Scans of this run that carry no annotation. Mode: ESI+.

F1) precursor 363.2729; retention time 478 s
131.0050 <7.0>, 135.0404 <7.5>, 223.1261 <13.3>, 235.1281 <100.0>, 236.1318 <24.4>, 261.1414 <9.9>, 275.1639 <13.0>, 277.0230 <7.7>, 295.2206 <8.4>, 345.2436 <11.7>

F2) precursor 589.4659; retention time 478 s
232.1319 <13.7>, 293.1738 <19.5>, 294.1786 <14.5>, 311.1861 <20.9>, 334.2469 <13.3>, 411.3623 <17.2>, 467.3591 <13.3>, 547.4008 <14.1>, 548.3947 <13.9>, 587.3179 <100.0>

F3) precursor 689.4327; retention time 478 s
306.2234 <12.4>, 345.2189 <11.0>, 363.2673 <17.3>, 433.7312 <12.2>, 569.4357 <100.0>, 570.4402 <23.6>, 571.4380 <13.2>, 685.4362 <11.2>, 686.4509 <12.4>, 687.3957 <12.8>

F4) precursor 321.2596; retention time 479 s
149.1291 <3.6>, 277.2131 <4.2>, 293.1758 <4.6>, 311.1916 <3.3>, 319.2228 <100.0>

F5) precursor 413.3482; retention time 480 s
135.1157 <74.7>, 184.1099 <68.0>, 189.1290 <78.7>, 293.1777 <78.7>, 299.1920 <100.0>, 327.2183 <69.4>, 373.2691 <69.4>, 395.3626 <86.7>, 411.2438 <81.3>, 411.3468 <72.0>

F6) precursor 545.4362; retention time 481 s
164.1066 <98.2>, 235.1290 <82.1>, 237.1635 <91.0>, 295.1838 <94.6>, 299.1948 <100.0>, 311.1852 <84.0>, 393.2052 <84.0>, 464.3216 <87.5>, 512.3938 <85.7>, 521.2435 <92.8>

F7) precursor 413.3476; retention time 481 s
139.1445 <100.0>, 159.0921 <94.6>, 169.0463 <83.9>, 185.1378 <82.1>, 239.0671 <85.7>, 250.0787 <89.3>, 368.1613 <98.2>, 375.7809 <83.9>, 378.3083 <85.7>, 411.2585 <96.4>

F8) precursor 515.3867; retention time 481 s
121.1012 <65.0>, 197.0216 <66.2>, 243.1340 <77.5>, 278.1446 <67.5>, 406.2366 <66.2>, 431.3274 <71.2>, 434.2559 <66.2>, 440.2989 <66.2>, 504.2226 <72.5>, 513.3385 <100.0>

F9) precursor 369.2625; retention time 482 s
113.1392 <36.9>, 205.0526 <36.1>, 225.1327 <36.1>, 246.0881 <46.6>, 291.1897 <41.4>, 305.2115 <45.1>, 326.2042 <38.3>, 364.3182 <47.4>, 367.2003 <36.9>, 367.2785 <100.0>

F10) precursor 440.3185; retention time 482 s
404.3126 <100.0>, 405.3143 <18.0>

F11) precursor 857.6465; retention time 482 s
404.3113 <5.7>, 405.3140 <4.3>, 440.2885 <100.0>, 441.2919 <27.3>, 442.2851 <35.2>, 443.2899 <11.5>

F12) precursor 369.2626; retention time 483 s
162.0580 <36.6>, 177.0866 <41.5>, 189.0853 <39.8>, 237.2119 <41.5>, 277.2556 <48.8>, 293.2462 <39.8>, 308.8593 <44.7>, 325.6831 <37.4>, 349.2586 <41.5>, 367.2841 <100.0>

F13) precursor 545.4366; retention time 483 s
169.1938 <71.7>, 227.1259 <83.6>, 265.1163 <85.1>, 267.0968 <88.0>, 285.2765 <74.6>, 293.1754 <100.0>, 398.8810 <71.7>, 417.2130 <83.6>, 452.2468 <73.1>, 520.3036 <73.1>

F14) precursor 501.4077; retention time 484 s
154.0515 <61.1>, 228.0898 <59.0>, 245.0899 <62.1>, 275.2707 <57.9>, 293.2037 <57.9>, 394.2166 <60.0>, 430.2945 <66.3>, 461.2600 <100.0>, 466.2618 <60.0>, 499.2426 <70.5>

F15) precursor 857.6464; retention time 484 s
404.3116 <27.2>, 440.2878 <100.0>, 441.2910 <21.5>, 442.2855 <35.8>, 443.2928 <7.2>, 444.2925 <3.2>

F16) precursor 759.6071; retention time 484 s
345.2386 <100.0>, 346.2461 <11.0>, 404.3101 <29.7>, 440.2919 <78.3>, 441.2906 <19.0>, 442.2935 <17.0>, 691.4536 <10.4>, 728.5238 <11.5>, 757.4520 <11.7>, 757.5327 <10.2>

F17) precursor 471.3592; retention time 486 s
153.0586 <39.6>, 378.2015 <92.9>, 379.2017 <31.6>, 380.1932 <34.6>, 414.1755 <69.8>, 416.1716 <73.0>, 417.1769 <65.7>, 432.1927 <48.1>, 434.1823 <52.8>, 468.1701 <100.0>

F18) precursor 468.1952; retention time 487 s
336.1518 <25.8>, 378.1992 <100.0>, 379.2034 <30.8>, 380.1960 <22.1>, 414.1744 <52.6>, 415.1747 <22.1>, 416.1718 <43.7>, 432.1851 <36.0>, 434.1848 <24.8>, 466.5310 <26.1>

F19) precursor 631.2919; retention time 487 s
210.1107 <63.7>, 226.9518 <62.6>, 267.1160 <58.2>, 333.2375 <100.0>, 346.2482 <72.5>, 352.1058 <58.2>, 521.2342 <59.3>, 581.2095 <67.0>, 588.4117 <62.6>, 620.8312 <59.3>

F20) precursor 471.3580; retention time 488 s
294.0936 <33.6>, 378.1989 <100.0>, 380.1906 <61.5>, 414.1767 <46.0>, 415.1756 <39.4>, 416.1714 <52.7>, 417.1735 <42.9>, 418.1667 <32.7>, 432.1812 <41.6>, 434.1805 <34.1>

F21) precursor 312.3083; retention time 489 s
182.0981 <10.7>, 228.1136 <11.1>, 243.1244 <12.6>, 251.1140 <39.1>, 253.2501 <100.0>, 254.2525 <12.6>, 265.2112 <13.8>, 274.2623 <11.6>, 289.1145 <18.8>, 307.0463 <10.5>

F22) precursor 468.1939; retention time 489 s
152.0539 <37.5>, 153.0580 <52.1>, 378.1984 <100.0>, 379.2020 <25.7>, 413.3108 <28.8>, 414.1743 <52.1>, 416.1737 <53.5>, 432.1853 <33.7>, 434.1816 <37.8>, 466.5325 <57.3>

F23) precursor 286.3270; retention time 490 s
99.0644 <62.5>, 113.1306 <79.2>, 131.0872 <70.9>, 189.0195 <73.6>, 207.2099 <75.0>, 209.1828 <63.9>, 247.1568 <94.5>, 253.2466 <90.3>, 257.1721 <90.3>, 284.2928 <100.0>

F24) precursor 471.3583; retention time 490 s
225.1086 <24.1>, 278.9249 <24.1>, 329.2087 <24.1>, 358.2264 <29.3>, 432.1686 <27.6>, 433.1866 <29.3>, 434.1779 <25.9>, 438.2743 <28.0>, 469.1516 <26.7>, 469.3136 <100.0>

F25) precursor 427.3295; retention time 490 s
159.1171 <71.2>, 177.1130 <71.2>, 189.0907 <67.1>, 269.2216 <72.6>, 289.2534 <67.1>, 296.8683 <71.2>, 307.2278 <72.6>, 385.2027 <79.4>, 396.8124 <100.0>, 425.3643 <97.2>

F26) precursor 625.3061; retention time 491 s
451.2096 <89.0>, 452.2073 <53.7>, 465.2261 <56.7>, 503.2383 <93.5>, 523.2383 <63.2>, 538.2604 <85.0>, 565.2423 <100.0>, 566.2443 <85.5>, 607.2648 <56.7>, 623.2474 <89.5>

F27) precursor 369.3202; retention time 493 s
107.0851 <22.5>, 142.0828 <26.0>, 154.9620 <21.6>, 237.0985 <22.1>, 282.2390 <27.3>, 293.2442 <100.0>, 294.2681 <23.8>, 318.6848 <21.2>, 358.1560 <23.4>, 367.3407 <22.5>

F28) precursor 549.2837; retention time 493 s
310.2741 <36.1>, 421.2474 <52.5>, 449.2576 <35.1>, 476.2185 <100.0>, 477.2243 <46.5>, 478.2294 <33.7>, 514.2562 <34.2>, 521.2484 <35.1>, 523.2573 <55.4>, 533.2545 <35.1>

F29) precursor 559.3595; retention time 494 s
139.0764 <58.5>, 157.0502 <56.6>, 263.1277 <83.9>, 285.2809 <90.5>, 288.9152 <70.7>, 311.1080 <71.7>, 319.1859 <100.0>, 355.1349 <59.4>, 393.1919 <79.2>, 557.3477 <72.6>

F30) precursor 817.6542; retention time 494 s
127.0378 <46.6>, 299.1121 <50.5>, 371.1882 <51.5>, 402.8979 <47.6>, 484.2504 <46.6>, 493.3917 <100.0>, 569.3304 <47.6>, 620.2518 <47.6>, 637.4273 <60.2>, 813.5172 <47.6>

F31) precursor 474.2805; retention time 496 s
121.0988 <20.4>, 143.0711 <17.5>, 171.0990 <18.2>, 174.0614 <19.0>, 391.7652 <25.9>, 395.0615 <18.6>, 438.2736 <100.0>, 471.3256 <47.8>, 472.2497 <19.7>, 472.3288 <35.8>

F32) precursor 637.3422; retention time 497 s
430.9140 <8.5>, 474.2338 <10.7>, 476.2203 <10.5>, 502.1989 <9.8>, 517.2585 <8.9>, 547.2726 <10.5>, 561.2479 <100.0>, 562.2515 <53.2>, 563.2614 <33.7>, 635.4499 <8.6>

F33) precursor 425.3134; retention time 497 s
149.0922 <60.3>, 149.1141 <65.4>, 214.0877 <69.2>, 230.1142 <65.4>, 240.7873 <61.5>, 301.1395 <100.0>, 355.1452 <69.2>, 378.3238 <59.0>, 398.2372 <66.7>, 423.7756 <62.8>

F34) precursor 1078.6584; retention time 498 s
133.1026 <84.6>, 305.1242 <92.3>, 484.8856 <98.1>, 561.2385 <84.6>, 600.3001 <90.4>, 603.4348 <84.6>, 659.2748 <100.0>, 660.3019 <84.6>, 724.3237 <86.5>, 904.6225 <98.1>

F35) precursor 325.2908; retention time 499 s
110.9547 <81.8>, 152.0599 <81.8>, 166.0299 <83.6>, 200.0732 <98.2>, 241.2141 <74.5>, 249.2175 <100.0>, 265.2465 <83.6>, 278.2108 <87.3>, 305.2503 <83.6>, 308.0804 <70.9>

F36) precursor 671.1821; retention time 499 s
212.0709 <12.5>, 222.0142 <15.9>, 325.2656 <11.4>, 436.1313 <100.0>, 437.1354 <40.0>, 438.1290 <63.1>, 439.1333 <17.4>, 635.1635 <20.5>, 636.1671 <19.8>, 669.3300 <15.2>

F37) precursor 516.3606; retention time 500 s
165.8504 <64.8>, 211.1888 <63.7>, 224.1636 <52.7>, 237.1296 <53.8>, 309.2793 <100.0>, 349.2507 <52.7>, 394.7782 <63.7>, 441.2498 <76.9>, 500.3427 <64.8>, 514.7808 <58.2>

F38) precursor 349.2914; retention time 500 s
109.1007 <13.9>, 133.1004 <14.4>, 169.0930 <13.7>, 177.0887 <100.0>, 204.1503 <14.2>, 219.1354 <41.9>, 222.1357 <16.5>, 237.1470 <46.8>, 313.2175 <16.3>, 347.1790 <18.7>

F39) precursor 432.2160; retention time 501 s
169.0569 <14.0>, 204.1475 <11.5>, 226.9530 <22.0>, 302.2033 <17.9>, 360.2345 <100.0>, 361.2395 <19.3>, 396.2122 <46.1>, 397.2099 <19.1>, 398.2071 <13.1>, 429.2717 <10.4>

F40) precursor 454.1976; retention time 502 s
137.0186 <7.7>, 205.1126 <7.7>, 226.0475 <7.4>, 413.8781 <8.0>, 418.1909 <100.0>, 419.1961 <27.5>, 420.1893 <60.6>, 421.1918 <13.5>, 426.2624 <7.4>, 446.3492 <8.1>

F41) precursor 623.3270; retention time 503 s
477.2256 <39.9>, 503.2422 <66.4>, 515.2422 <38.9>, 531.2373 <83.7>, 532.2415 <41.5>, 549.2489 <46.5>, 550.2559 <100.0>, 551.2635 <96.4>, 559.2338 <78.2>, 605.2738 <61.7>

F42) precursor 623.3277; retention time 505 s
503.3508 <38.8>, 531.3531 <100.0>, 532.3536 <30.5>, 533.3645 <30.3>, 549.3663 <40.1>, 550.3731 <69.2>, 551.3816 <66.2>, 552.3856 <29.0>, 559.3519 <64.0>, 605.4036 <51.5>

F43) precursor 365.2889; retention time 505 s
123.0668 <22.5>, 149.1241 <51.1>, 222.2046 <23.4>, 237.1946 <23.9>, 251.2148 <20.1>, 263.2176 <100.0>, 264.2192 <47.0>, 315.1741 <26.4>, 324.1754 <25.3>, 347.3275 <32.7>

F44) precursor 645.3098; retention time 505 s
162.1284 <81.0>, 181.0993 <81.0>, 345.3533 <81.0>, 478.3629 <84.1>, 519.3763 <79.4>, 555.3630 <93.7>, 555.4750 <88.9>, 572.3389 <82.6>, 581.3504 <100.0>, 582.3433 <81.0>

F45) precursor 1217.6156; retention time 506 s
203.1544 <6.2>, 288.9774 <5.6>, 351.2823 <6.0>, 591.3847 <7.5>, 609.4017 <100.0>, 610.4019 <79.5>, 611.4070 <26.8>, 638.3369 <5.7>, 645.4020 <5.5>, 1213.7358 <6.7>

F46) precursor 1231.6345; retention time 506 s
159.0008 <12.5>, 430.3541 <7.5>, 579.8118 <7.6>, 591.3963 <12.6>, 605.3994 <9.7>, 609.4003 <66.3>, 610.3998 <24.2>, 623.4166 <100.0>, 624.4191 <23.0>, 625.4162 <8.6>

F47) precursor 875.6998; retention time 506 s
206.2258 <75.0>, 405.4809 <62.5>, 438.9886 <61.2>, 449.4612 <61.2>, 454.3603 <82.5>, 456.3605 <96.2>, 457.5327 <60.0>, 553.4875 <100.0>, 735.2471 <85.0>, 744.2350 <70.0>

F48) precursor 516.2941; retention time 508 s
362.3777 <16.5>, 398.3645 <100.0>, 399.3703 <29.2>, 400.3658 <32.5>, 401.3689 <9.3>, 434.3470 <8.0>, 480.3856 <67.7>, 481.3896 <15.3>, 482.3867 <14.9>, 484.3848 <8.2>

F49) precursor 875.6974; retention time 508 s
133.1082 <51.0>, 193.2404 <55.1>, 331.0264 <58.1>, 380.2269 <63.3>, 462.2230 <52.0>, 466.3619 <45.9>, 543.8359 <56.1>, 553.3663 <100.0>, 872.8062 <55.1>, 873.7140 <63.3>

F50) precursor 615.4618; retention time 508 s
306.1644 <47.1>, 399.3562 <47.1>, 516.3365 <50.4>, 561.5240 <47.9>, 585.0163 <100.0>, 586.4927 <47.9>, 612.4071 <53.8>, 613.4699 <61.4>, 613.5075 <68.9>, 613.5568 <65.5>

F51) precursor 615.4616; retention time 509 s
137.0579 <27.8>, 275.2044 <25.2>, 340.1170 <28.9>, 584.3848 <58.2>, 585.3862 <26.3>, 603.2484 <25.8>, 612.2831 <60.8>, 613.3351 <30.4>, 613.4200 <100.0>, 613.8338 <27.3>

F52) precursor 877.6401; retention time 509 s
205.1493 <35.2>, 227.1377 <37.4>, 270.9748 <33.8>, 449.1829 <46.0>, 481.8483 <43.2>, 492.8192 <40.3>, 513.2766 <38.8>, 574.2936 <43.2>, 770.0552 <38.1>, 875.6351 <100.0>

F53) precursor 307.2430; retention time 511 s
97.0619 <12.0>, 111.0802 <12.8>, 141.1210 <11.0>, 159.0668 <14.6>, 240.9538 <12.8>, 256.2345 <12.4>, 263.2307 <12.4>, 294.1892 <12.4>, 297.1461 <13.6>, 305.1569 <100.0>

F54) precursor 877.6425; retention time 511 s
184.0721 <70.8>, 220.0164 <59.8>, 226.9562 <67.1>, 305.2042 <56.1>, 313.2098 <82.9>, 315.1554 <57.3>, 383.2675 <76.8>, 397.3159 <74.4>, 518.2820 <100.0>, 813.5674 <59.8>

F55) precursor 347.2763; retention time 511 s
107.0819 <56.4>, 145.0995 <52.5>, 161.0965 <58.9>, 171.1174 <65.4>, 185.1619 <56.4>, 199.1054 <55.1>, 303.2322 <66.7>, 307.1963 <85.9>, 317.2257 <76.9>, 345.2335 <100.0>

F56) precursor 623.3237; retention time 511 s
337.2224 <12.6>, 476.2130 <14.3>, 477.2261 <15.7>, 502.2284 <12.8>, 547.2282 <25.9>, 548.2401 <21.8>, 549.2493 <25.9>, 550.2442 <20.4>, 605.2996 <12.0>, 621.2663 <100.0>

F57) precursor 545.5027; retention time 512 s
105.0679 <32.0>, 154.1551 <26.1>, 235.1763 <66.0>, 324.3228 <26.5>, 338.3711 <100.0>, 362.3801 <26.1>, 380.3872 <45.7>, 426.2945 <26.1>, 453.6779 <27.4>, 543.4556 <45.2>

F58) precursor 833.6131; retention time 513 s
226.9487 <71.8>, 288.9130 <77.7>, 307.0916 <57.7>, 315.1906 <57.7>, 316.9208 <58.8>, 325.1584 <62.4>, 537.1301 <57.7>, 819.4077 <56.5>, 830.5035 <100.0>, 831.3870 <61.2>

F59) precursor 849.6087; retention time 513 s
121.0814 <100.0>, 205.1008 <93.2>, 235.1225 <79.6>, 251.2001 <79.6>, 301.0113 <81.3>, 344.1588 <78.0>, 384.1056 <88.1>, 389.2718 <86.4>, 473.3491 <88.1>, 782.5009 <93.2>

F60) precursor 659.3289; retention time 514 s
257.1402 <13.2>, 336.8908 <14.9>, 337.2379 <15.9>, 339.2866 <30.8>, 340.2842 <16.1>, 347.2549 <100.0>, 501.3437 <14.9>, 656.2656 <31.0>, 657.3683 <14.2>, 657.4561 <36.3>

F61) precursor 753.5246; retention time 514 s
253.2327 <58.6>, 373.1052 <62.9>, 413.2142 <100.0>, 414.2179 <80.2>, 467.2520 <99.2>, 539.2845 <97.4>, 540.2911 <70.7>, 567.3026 <60.3>, 581.3235 <81.9>, 735.4775 <77.6>

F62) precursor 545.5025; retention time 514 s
144.0801 <52.2>, 150.0902 <49.6>, 151.0720 <53.1>, 229.1340 <73.5>, 235.1786 <76.1>, 238.1692 <56.6>, 376.2321 <54.0>, 523.1219 <54.0>, 525.4416 <57.5>, 543.4503 <100.0>

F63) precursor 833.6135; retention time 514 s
151.1430 <91.2>, 200.0643 <100.0>, 207.1326 <84.2>, 231.1720 <89.5>, 301.2395 <85.9>, 373.1193 <85.9>, 497.3055 <85.9>, 667.2731 <85.9>, 789.4518 <91.2>, 831.6115 <89.5>

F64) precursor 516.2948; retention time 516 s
143.0935 <4.0>, 362.3013 <8.3>, 398.2808 <100.0>, 399.2837 <27.9>, 400.2782 <33.3>, 401.2803 <7.2>, 480.2834 <51.5>, 481.2868 <13.4>, 482.2809 <16.9>, 483.2816 <3.7>

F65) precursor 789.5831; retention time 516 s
294.9510 <100.0>, 343.1332 <96.5>, 345.0900 <79.3>, 351.2548 <89.6>, 356.2184 <84.5>, 359.0715 <81.0>, 399.2007 <98.3>, 433.2138 <82.7>, 777.5406 <93.1>, 787.4612 <81.0>

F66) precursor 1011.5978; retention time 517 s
398.2805 <33.0>, 399.2835 <11.1>, 400.2784 <12.9>, 480.2841 <89.4>, 481.2856 <26.0>, 482.2811 <28.0>, 516.2605 <100.0>, 517.2639 <24.5>, 518.2572 <66.6>, 519.2608 <16.7>

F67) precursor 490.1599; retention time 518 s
105.0673 <7.2>, 362.3006 <12.2>, 398.2800 <99.3>, 426.2742 <40.6>, 434.2572 <100.0>, 452.1562 <22.9>, 454.1558 <18.7>, 458.3044 <8.7>, 462.2525 <35.3>, 488.1259 <7.2>

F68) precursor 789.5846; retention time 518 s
83.9012 <46.1>, 340.1533 <53.0>, 398.2900 <86.3>, 401.2131 <47.0>, 471.2988 <47.0>, 516.2522 <91.5>, 517.2576 <98.3>, 518.2545 <100.0>, 690.5110 <49.6>, 787.5025 <59.0>

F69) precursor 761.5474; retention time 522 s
231.1323 <70.4>, 252.2009 <74.6>, 267.1613 <69.0>, 274.1684 <77.5>, 311.2528 <98.6>, 362.2991 <69.0>, 393.3058 <78.8>, 397.2957 <80.3>, 759.3925 <100.0>, 759.6075 <69.0>

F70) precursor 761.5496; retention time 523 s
276.2124 <76.1>, 311.2596 <100.0>, 314.8480 <74.6>, 438.1908 <73.1>, 542.6009 <77.6>, 565.4327 <73.1>, 723.4233 <74.6>, 734.1478 <73.1>, 756.9282 <76.1>, 759.4546 <83.6>

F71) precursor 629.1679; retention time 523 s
206.0226 <11.8>, 225.0685 <11.8>, 408.0980 <100.0>, 409.1018 <35.7>, 410.0964 <35.1>, 593.1488 <36.5>, 594.1562 <31.5>, 595.1436 <31.8>, 609.3975 <15.3>, 625.2885 <17.4>

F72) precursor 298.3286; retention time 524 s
108.8470 <33.5>, 141.1257 <28.8>, 151.1502 <28.8>, 154.0218 <32.9>, 228.2325 <100.0>, 242.2506 <28.8>, 251.1906 <27.6>, 256.2663 <30.0>, 257.2480 <54.1>, 293.1796 <43.5>

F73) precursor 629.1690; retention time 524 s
225.0755 <11.4>, 364.1112 <13.7>, 408.0992 <100.0>, 409.1014 <38.1>, 410.0956 <68.3>, 411.1014 <17.2>, 593.1514 <71.9>, 594.1510 <18.5>, 595.1473 <62.9>, 596.1494 <16.1>

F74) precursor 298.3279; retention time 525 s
135.0821 <13.9>, 139.1113 <14.5>, 158.1551 <28.7>, 168.1053 <15.6>, 203.2408 <13.4>, 228.2308 <100.0>, 232.9363 <15.1>, 252.2451 <13.6>, 256.2820 <13.4>, 276.1659 <13.9>

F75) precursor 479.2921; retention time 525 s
264.1348 <100.0>, 273.1379 <92.2>, 299.1975 <94.1>, 355.2308 <100.0>, 362.2954 <84.3>, 365.1955 <92.2>, 383.7310 <96.1>, 449.2542 <96.1>, 459.3474 <86.3>, 477.3273 <94.1>

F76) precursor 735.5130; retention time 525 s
94.1312 <28.4>, 331.0997 <24.3>, 391.2737 <41.3>, 467.2648 <41.3>, 468.2594 <34.4>, 491.2515 <23.8>, 509.2784 <59.6>, 548.9379 <26.6>, 733.3564 <27.1>, 733.4011 <100.0>

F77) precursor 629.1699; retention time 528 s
295.1862 <7.3>, 532.2344 <9.0>, 533.2396 <7.8>, 552.2568 <13.7>, 553.2657 <10.2>, 554.2761 <7.7>, 561.2336 <15.4>, 625.2905 <100.0>, 626.2910 <69.3>, 627.2894 <17.1>

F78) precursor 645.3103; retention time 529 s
533.2463 <12.0>, 537.2234 <100.0>, 538.2265 <51.5>, 539.2281 <9.3>, 555.2347 <27.1>, 572.2344 <13.4>, 581.2119 <26.2>, 582.2126 <13.2>, 601.2753 <14.6>, 627.2558 <21.2>

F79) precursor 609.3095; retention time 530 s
435.2195 <15.0>, 463.2106 <19.8>, 477.2279 <17.9>, 478.2318 <27.7>, 521.2190 <14.8>, 536.2324 <18.5>, 550.2546 <100.0>, 551.2603 <65.1>, 552.2543 <20.8>, 607.2718 <24.7>

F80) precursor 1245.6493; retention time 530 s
531.2391 <3.5>, 605.2713 <8.4>, 623.2845 <100.0>, 624.2856 <52.6>, 625.2857 <15.0>

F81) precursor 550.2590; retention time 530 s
396.2661 <28.3>, 398.2635 <8.2>, 432.2438 <54.9>, 433.2459 <12.9>, 434.2404 <30.2>, 435.2418 <6.6>, 514.2476 <100.0>, 515.2495 <20.1>, 516.2449 <49.8>, 517.2453 <9.2>

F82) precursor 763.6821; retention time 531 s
380.2924 <14.7>, 381.2942 <6.1>, 406.3290 <100.0>, 407.3316 <28.4>

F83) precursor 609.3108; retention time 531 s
463.2130 <27.9>, 464.2104 <15.6>, 477.2266 <39.9>, 478.2313 <14.7>, 521.2396 <21.1>, 536.2350 <18.1>, 550.2568 <100.0>, 551.2623 <60.6>, 564.1671 <13.8>, 607.2522 <40.4>

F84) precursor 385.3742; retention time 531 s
120.1007 <11.0>, 352.3209 <100.0>, 353.3240 <24.7>, 354.3281 <5.8>, 366.3355 <24.4>, 367.3373 <9.9>, 383.3127 <18.9>

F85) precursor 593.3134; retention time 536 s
448.2003 <11.1>, 460.2160 <19.3>, 461.2275 <19.5>, 533.2523 <100.0>, 534.2512 <39.1>, 548.2876 <11.3>, 565.2574 <17.4>, 567.2845 <13.0>, 590.3967 <15.5>, 591.4143 <15.1>

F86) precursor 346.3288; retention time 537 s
111.1071 <74.1>, 128.1121 <70.7>, 188.0819 <93.1>, 225.1980 <60.4>, 240.2344 <91.4>, 278.8914 <60.4>, 285.1886 <77.6>, 296.9607 <100.0>

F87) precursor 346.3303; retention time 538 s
91.0536 <100.0>, 105.0717 <94.8>, 122.0908 <69.0>, 125.8514 <65.5>, 221.1424 <100.0>, 253.2482 <67.2>, 265.1320 <87.9>, 305.2248 <77.6>, 316.3824 <72.4>, 324.7238 <96.6>

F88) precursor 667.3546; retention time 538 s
346.3057 <100.0>, 347.2513 <8.7>, 347.3107 <21.2>, 348.2554 <7.2>, 348.3159 <6.2>, 402.1584 <5.0>, 575.2661 <13.7>, 576.2661 <7.5>, 603.2573 <4.9>, 649.2992 <7.6>

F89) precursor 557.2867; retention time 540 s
174.1352 <59.8>, 252.1665 <100.0>, 275.0297 <70.8>, 277.1595 <72.0>, 281.1573 <61.0>, 355.0851 <62.2>, 361.3382 <61.0>, 477.3549 <61.0>, 543.4872 <74.4>, 555.3647 <93.9>

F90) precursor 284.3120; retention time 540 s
135.1136 <34.0>, 149.1342 <37.2>, 153.1299 <44.0>, 164.1474 <25.6>, 171.1367 <32.4>, 181.1578 <34.0>, 185.1512 <39.6>, 247.2402 <100.0>, 248.2401 <38.8>, 265.2487 <90.4>

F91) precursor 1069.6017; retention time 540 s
533.2525 <23.4>, 534.2557 <13.8>, 535.2681 <100.0>, 536.2718 <35.9>, 537.2720 <9.2>, 538.2781 <4.3>

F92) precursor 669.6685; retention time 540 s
164.0683 <11.6>, 185.0510 <11.6>, 346.3072 <100.0>, 347.2487 <20.6>, 347.3124 <29.2>, 376.1666 <11.4>, 577.2838 <10.4>, 649.3046 <11.2>, 667.3067 <39.2>, 667.4830 <11.2>

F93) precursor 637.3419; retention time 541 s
501.2244 <40.8>, 531.2386 <100.0>, 536.2343 <40.5>, 537.2438 <41.4>, 549.2496 <92.1>, 550.2521 <35.8>, 559.2268 <41.6>, 565.2441 <72.4>, 566.2546 <42.2>, 605.2707 <43.7>

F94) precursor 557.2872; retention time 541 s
198.9906 <85.5>, 270.9818 <88.7>, 271.0801 <82.3>, 281.1613 <95.2>, 335.1473 <82.3>, 441.7820 <85.5>, 485.2323 <95.2>, 514.2655 <93.6>, 554.3151 <87.2>, 555.3412 <100.0>

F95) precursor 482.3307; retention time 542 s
173.1545 <8.5>, 263.1272 <8.2>, 364.3187 <100.0>, 365.3220 <30.4>, 400.2943 <8.9>, 401.2978 <8.3>, 446.3212 <37.4>, 447.3228 <8.3>, 480.1512 <7.7>, 480.5164 <18.5>

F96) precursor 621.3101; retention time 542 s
337.1845 <61.9>, 483.2131 <67.5>, 488.2181 <65.1>, 501.2244 <61.9>, 511.2131 <64.3>, 531.2318 <87.3>, 547.2386 <60.3>, 549.2421 <87.3>, 550.2522 <100.0>, 603.2629 <64.3>

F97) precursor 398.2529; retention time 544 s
182.0632 <8.9>, 362.2498 <100.0>, 363.2511 <21.1>, 364.2487 <11.7>

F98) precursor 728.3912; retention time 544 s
465.2287 <12.1>, 501.2290 <20.1>, 502.2296 <12.9>, 503.2383 <11.9>, 634.3159 <34.2>, 651.3174 <20.7>, 652.3204 <10.1>, 710.3325 <100.0>, 711.3340 <47.1>, 712.3344 <14.9>

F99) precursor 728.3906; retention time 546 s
501.2253 <16.5>, 503.2451 <11.2>, 622.3212 <14.8>, 634.3174 <54.8>, 635.3204 <28.0>, 650.3137 <19.9>, 651.3179 <26.5>, 652.3165 <14.2>, 710.3312 <100.0>, 711.3366 <60.3>

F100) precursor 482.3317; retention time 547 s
364.3191 <18.0>, 365.3213 <3.5>, 400.2972 <100.0>, 401.2991 <35.5>, 402.2943 <36.7>, 403.2948 <7.3>, 446.3214 <4.9>, 480.5126 <6.8>

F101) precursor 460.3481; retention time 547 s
162.1118 <12.6>, 364.3192 <10.4>, 365.3176 <8.4>, 392.3094 <10.4>, 400.2961 <100.0>, 401.3007 <33.1>, 402.2943 <24.7>, 428.2906 <39.6>, 429.2944 <18.0>, 430.2884 <18.9>

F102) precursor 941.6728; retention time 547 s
364.3151 <5.4>, 400.2964 <60.3>, 401.2999 <18.5>, 402.2968 <16.6>, 403.2991 <5.4>, 482.3001 <100.0>, 483.3022 <31.6>, 484.2977 <42.2>, 485.2974 <6.7>

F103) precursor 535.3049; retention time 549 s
104.0605 <22.6>, 373.3588 <29.9>, 419.1786 <31.2>, 435.2488 <44.4>, 447.2159 <30.8>, 454.7896 <23.9>, 463.2792 <28.6>, 507.2785 <24.4>, 533.2579 <44.9>, 533.4410 <100.0>

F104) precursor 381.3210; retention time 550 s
109.0995 <100.0>, 127.1109 <22.9>, 253.1124 <15.5>, 307.1615 <14.7>, 315.2248 <26.1>, 343.2537 <17.0>, 345.6894 <19.4>, 362.2693 <15.8>, 365.3421 <19.1>, 369.2502 <16.7>

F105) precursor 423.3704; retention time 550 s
109.0963 <83.0>, 135.0892 <86.8>, 187.1416 <90.6>, 194.0353 <100.0>, 201.1698 <92.5>, 209.1316 <86.8>, 311.2773 <90.6>, 319.2177 <92.5>, 408.3772 <92.5>, 420.2346 <98.1>

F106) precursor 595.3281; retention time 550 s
312.3246 <36.6>, 436.2162 <31.7>, 476.2208 <57.7>, 477.2280 <31.3>, 478.2596 <32.6>, 521.2117 <29.9>, 521.2571 <28.6>, 522.2514 <29.1>, 549.2524 <100.0>, 550.2487 <91.6>

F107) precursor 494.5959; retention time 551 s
243.1099 <100.0>, 322.1902 <91.2>, 323.1842 <82.5>, 334.2002 <80.7>, 343.1739 <73.7>, 429.0566 <80.7>, 435.2628 <89.5>, 449.2356 <75.4>, 451.1890 <75.4>, 458.2810 <82.5>

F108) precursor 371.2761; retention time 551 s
191.1077 <7.0>, 277.1197 <6.7>, 325.2126 <7.5>, 327.2605 <100.0>, 328.2650 <35.2>, 329.2542 <6.8>, 368.3134 <35.4>, 369.1979 <6.7>, 369.2373 <17.2>, 369.3217 <9.1>

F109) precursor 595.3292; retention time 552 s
373.1232 <32.6>, 449.2496 <38.1>, 450.2350 <38.6>, 463.2269 <32.6>, 476.2182 <69.3>, 477.2132 <53.0>, 507.2342 <36.7>, 549.2510 <86.0>, 550.2508 <100.0>, 567.2983 <33.9>

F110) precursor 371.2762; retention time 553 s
320.7460 <6.1>, 327.2623 <100.0>, 328.2646 <20.2>, 342.2722 <6.7>, 343.2610 <7.4>, 350.8048 <7.0>, 368.2080 <6.3>, 368.3211 <10.8>, 369.2598 <7.8>, 369.3178 <11.7>

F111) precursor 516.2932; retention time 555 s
184.8917 <10.9>, 398.2782 <100.0>, 399.2868 <17.6>, 400.2776 <48.9>, 401.2719 <16.9>, 434.2562 <64.6>, 435.2608 <29.6>, 436.2544 <34.2>, 437.2614 <18.0>, 482.2896 <14.2>

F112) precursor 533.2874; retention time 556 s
105.0699 <61.7>, 285.2437 <73.3>, 360.1962 <59.3>, 433.2014 <88.4>, 446.2398 <98.9>, 461.2777 <80.3>, 505.2625 <100.0>, 507.2641 <76.8>, 530.4055 <82.6>, 531.3269 <58.2>

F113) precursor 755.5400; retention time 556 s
373.1043 <55.6>, 413.2141 <55.6>, 429.1769 <49.0>, 461.3584 <59.7>, 469.2765 <100.0>, 541.2942 <62.2>, 542.2972 <53.1>, 583.3436 <97.0>, 597.3612 <61.8>, 737.4726 <50.0>

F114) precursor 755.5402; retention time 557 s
185.0352 <29.5>, 373.1107 <49.1>, 469.2703 <30.0>, 485.2264 <31.1>, 541.2938 <100.0>, 611.3829 <28.5>, 737.4880 <28.8>, 752.4788 <31.3>, 752.9879 <40.5>, 753.4692 <41.0>

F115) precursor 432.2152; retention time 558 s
113.0247 <21.2>, 126.0358 <21.2>, 165.0639 <15.3>, 169.0556 <19.2>, 182.0598 <39.1>, 226.9527 <36.3>, 396.2048 <100.0>, 397.2098 <57.3>, 398.2024 <27.4>, 410.7773 <15.3>

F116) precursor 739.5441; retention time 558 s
158.9698 <76.9>, 285.2391 <98.7>, 371.1072 <79.5>, 469.9302 <87.2>, 482.2983 <94.9>, 512.2916 <76.9>, 563.4703 <76.9>, 670.3450 <88.5>, 736.5251 <78.2>, 737.4838 <100.0>

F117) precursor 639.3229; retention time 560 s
331.2569 <10.5>, 451.2119 <14.4>, 503.2420 <13.8>, 535.2670 <15.9>, 549.2444 <10.1>, 552.2711 <11.9>, 553.2680 <17.1>, 579.2553 <10.1>, 637.2977 <100.0>, 637.4250 <10.4>

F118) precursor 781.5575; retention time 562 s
315.1066 <30.2>, 371.1660 <32.3>, 413.2092 <40.4>, 457.2056 <31.1>, 495.2927 <72.8>, 498.3103 <37.9>, 567.3179 <100.0>, 568.3130 <37.5>, 623.3723 <63.4>, 666.4319 <32.3>

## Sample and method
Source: Cyanobacteria
Instrument: maXis
Preparation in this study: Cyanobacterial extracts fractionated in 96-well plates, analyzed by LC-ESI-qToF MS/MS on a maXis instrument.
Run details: method: LC-ESI-qToF MS/MS, maXis
Dataset: Cyanobacteria
